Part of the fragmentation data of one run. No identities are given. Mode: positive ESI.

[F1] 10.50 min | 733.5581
mz:733.5592 int:1.000
mz:731.5426 int:0.237
mz:731.4281 int:0.019
mz:702.5067 int:0.008
mz:701.5106 int:0.041
mz:700.4933 int:0.079
mz:699.4938 int:0.220
mz:679.5244 int:0.021
mz:678.5211 int:0.008
mz:677.5119 int:0.025
mz:675.4899 int:0.007
mz:674.4798 int:0.015
mz:673.4785 int:0.064
mz:606.4760 int:0.006
mz:499.3768 int:0.009
mz:493.3132 int:0.027
mz:420.2458 int:0.006
mz:419.2534 int:0.043
mz:397.2767 int:0.010
mz:309.2796 int:0.022
mz:277.2175 int:0.006
mz:80.9457 int:0.008

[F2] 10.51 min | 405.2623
mz:405.2630 int:1.000
mz:293.1354 int:0.044
mz:187.1247 int:0.082

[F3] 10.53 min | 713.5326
mz:713.5328 int:1.000
mz:713.4446 int:0.154
mz:713.3255 int:0.006

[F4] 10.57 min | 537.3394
mz:537.3404 int:1.000
mz:520.5107 int:0.027
mz:355.0702 int:0.025
mz:311.3230 int:0.013
mz:310.2778 int:0.010
mz:300.3108 int:0.010
mz:299.3105 int:0.023
mz:299.0640 int:0.015
mz:284.2906 int:0.011
mz:283.2821 int:0.035
mz:282.2796 int:0.176
mz:281.2970 int:0.014
mz:270.2673 int:0.010
mz:265.2740 int:0.057
mz:264.2700 int:0.424
mz:256.2672 int:0.013
mz:252.2694 int:0.048
mz:236.2352 int:0.017
mz:223.0641 int:0.017
mz:82.0700 int:0.010

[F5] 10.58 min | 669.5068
mz:669.5064 int:1.000
mz:238.0521 int:0.008

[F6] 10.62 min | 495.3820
mz:495.3808 int:0.203
mz:493.3140 int:1.000
mz:493.2320 int:0.030
mz:381.1947 int:0.016
mz:318.7999 int:0.022
mz:268.3014 int:0.014
mz:212.2394 int:0.013
mz:155.0694 int:0.011

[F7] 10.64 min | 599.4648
mz:599.4651 int:1.000
mz:597.5062 int:0.097
mz:597.4043 int:0.007
mz:597.3230 int:0.008
mz:487.3450 int:0.009
mz:362.2402 int:0.015
mz:361.2358 int:0.052
mz:355.2669 int:0.008
mz:309.2521 int:0.009
mz:158.9683 int:0.010

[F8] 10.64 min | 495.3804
mz:495.3804 int:0.202
mz:493.3146 int:1.000
mz:493.2331 int:0.028
mz:408.7833 int:0.013
mz:318.7934 int:0.011
mz:242.8434 int:0.010
mz:187.0371 int:0.020
mz:127.0372 int:0.012

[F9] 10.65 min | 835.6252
mz:835.6260 int:1.000
mz:701.4971 int:0.011
mz:699.4904 int:0.005
mz:581.3644 int:0.006

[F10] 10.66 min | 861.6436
mz:861.6429 int:1.000
mz:859.6347 int:0.006

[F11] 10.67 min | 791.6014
mz:791.6006 int:1.000
mz:788.6064 int:0.007
mz:537.3469 int:0.009
mz:187.0370 int:0.011

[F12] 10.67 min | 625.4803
mz:625.4806 int:0.721
mz:623.5125 int:0.010
mz:623.0325 int:0.296
mz:622.0302 int:1.000
mz:559.0190 int:0.011
mz:558.0192 int:0.047
mz:541.0076 int:0.030
mz:540.0076 int:0.132
mz:477.9877 int:0.057
mz:475.9962 int:0.029
mz:457.9817 int:0.013
mz:455.9878 int:0.024
mz:415.9717 int:0.012
mz:413.9799 int:0.019
mz:393.9704 int:0.026
mz:353.9560 int:0.012
mz:333.9516 int:0.012
mz:331.9548 int:0.026
mz:309.9543 int:0.013
mz:289.9461 int:0.011

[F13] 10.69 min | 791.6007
mz:791.6011 int:1.000
mz:788.6071 int:0.006
mz:538.3425 int:0.007
mz:537.3420 int:0.012
mz:187.0385 int:0.013

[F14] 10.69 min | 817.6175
mz:817.6161 int:1.000
mz:815.6025 int:0.009
mz:537.3446 int:0.011

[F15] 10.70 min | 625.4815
mz:625.4820 int:0.337
mz:623.0318 int:0.275
mz:622.0284 int:1.000
mz:558.0132 int:0.044
mz:541.0092 int:0.029
mz:540.0065 int:0.127
mz:477.9902 int:0.077
mz:475.9913 int:0.028
mz:455.9894 int:0.023
mz:415.9764 int:0.027
mz:413.9836 int:0.016
mz:393.9681 int:0.030
mz:384.2505 int:0.013
mz:370.2353 int:0.018
mz:351.9608 int:0.023
mz:331.9532 int:0.024
mz:292.9217 int:0.013
mz:290.9286 int:0.015
mz:289.9402 int:0.011

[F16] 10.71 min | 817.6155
mz:817.6163 int:1.000
mz:815.5961 int:0.006
mz:537.3392 int:0.011

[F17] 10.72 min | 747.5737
mz:747.5746 int:1.000
mz:745.5649 int:0.006
mz:513.3890 int:0.006
mz:493.3110 int:0.013

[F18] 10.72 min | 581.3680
mz:581.3663 int:1.000
mz:579.3549 int:0.016
mz:558.0233 int:0.010
mz:515.3863 int:0.010
mz:514.4037 int:0.023
mz:513.3885 int:0.158
mz:412.3232 int:0.008
mz:411.3160 int:0.011
mz:147.0414 int:0.049
mz:115.9610 int:0.008

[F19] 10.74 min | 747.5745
mz:747.5743 int:1.000
mz:494.3200 int:0.007
mz:493.3147 int:0.026

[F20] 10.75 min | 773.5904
mz:773.5904 int:1.000
mz:771.5806 int:0.007
mz:493.3171 int:0.016

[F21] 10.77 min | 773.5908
mz:773.5904 int:1.000
mz:702.5125 int:0.006
mz:493.3148 int:0.021

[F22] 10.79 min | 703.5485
mz:703.5493 int:1.000
mz:701.5107 int:0.063
mz:450.2957 int:0.008
mz:449.2899 int:0.038
mz:420.2547 int:0.007
mz:419.2552 int:0.022

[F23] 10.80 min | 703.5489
mz:703.5485 int:1.000
mz:701.5090 int:0.069
mz:450.2943 int:0.010
mz:449.2893 int:0.048
mz:420.2546 int:0.007
mz:419.2546 int:0.023

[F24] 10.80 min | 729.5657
mz:729.5640 int:1.000
mz:727.5476 int:0.014
mz:685.4374 int:0.006
mz:675.4947 int:0.019
mz:450.2924 int:0.011
mz:449.2887 int:0.026

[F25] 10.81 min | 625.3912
mz:625.3926 int:0.599
mz:623.0314 int:0.245
mz:622.0300 int:1.000
mz:558.0142 int:0.039
mz:541.0068 int:0.026
mz:540.0059 int:0.114
mz:477.9884 int:0.054
mz:475.9952 int:0.038
mz:455.9868 int:0.026
mz:415.9736 int:0.021
mz:413.9818 int:0.029
mz:393.9728 int:0.035
mz:351.9593 int:0.012
mz:331.9575 int:0.017
mz:291.9406 int:0.011

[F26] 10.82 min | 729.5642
mz:729.5650 int:1.000
mz:727.5473 int:0.006
mz:686.4376 int:0.005
mz:685.4335 int:0.011
mz:675.4908 int:0.007
mz:450.2891 int:0.008
mz:449.2900 int:0.041

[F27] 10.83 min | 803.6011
mz:803.6016 int:1.000
mz:801.4991 int:0.127
mz:733.4611 int:0.009
mz:701.5130 int:0.007
mz:677.5068 int:0.006
mz:676.4924 int:0.014
mz:675.5016 int:0.019
mz:311.2980 int:0.011

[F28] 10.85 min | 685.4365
mz:685.5400 int:0.061
mz:685.4358 int:1.000

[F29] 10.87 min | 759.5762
mz:759.5756 int:1.000
mz:757.6110 int:0.008
mz:757.4718 int:0.152
mz:757.3685 int:0.006
mz:703.5153 int:0.010
mz:702.5109 int:0.047
mz:701.5090 int:0.075
mz:419.2529 int:0.013
mz:311.2991 int:0.006
mz:101.0724 int:0.150

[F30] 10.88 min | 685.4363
mz:685.4358 int:1.000
mz:405.2631 int:0.012

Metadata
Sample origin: Homo sapiens
MS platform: maXis
Study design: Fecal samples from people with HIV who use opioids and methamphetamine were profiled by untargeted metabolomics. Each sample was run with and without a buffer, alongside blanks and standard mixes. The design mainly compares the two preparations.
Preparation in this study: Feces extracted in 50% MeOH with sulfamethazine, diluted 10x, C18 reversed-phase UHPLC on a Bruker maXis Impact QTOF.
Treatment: no buffer
Extract: 50% methanol
Material: feces
Clinical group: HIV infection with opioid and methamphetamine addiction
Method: C18 RP-UHPLC, Bruker maXis Impact
Dataset: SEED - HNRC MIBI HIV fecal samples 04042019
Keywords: CMI, SEED, HIV, fecal, Human
MassIVE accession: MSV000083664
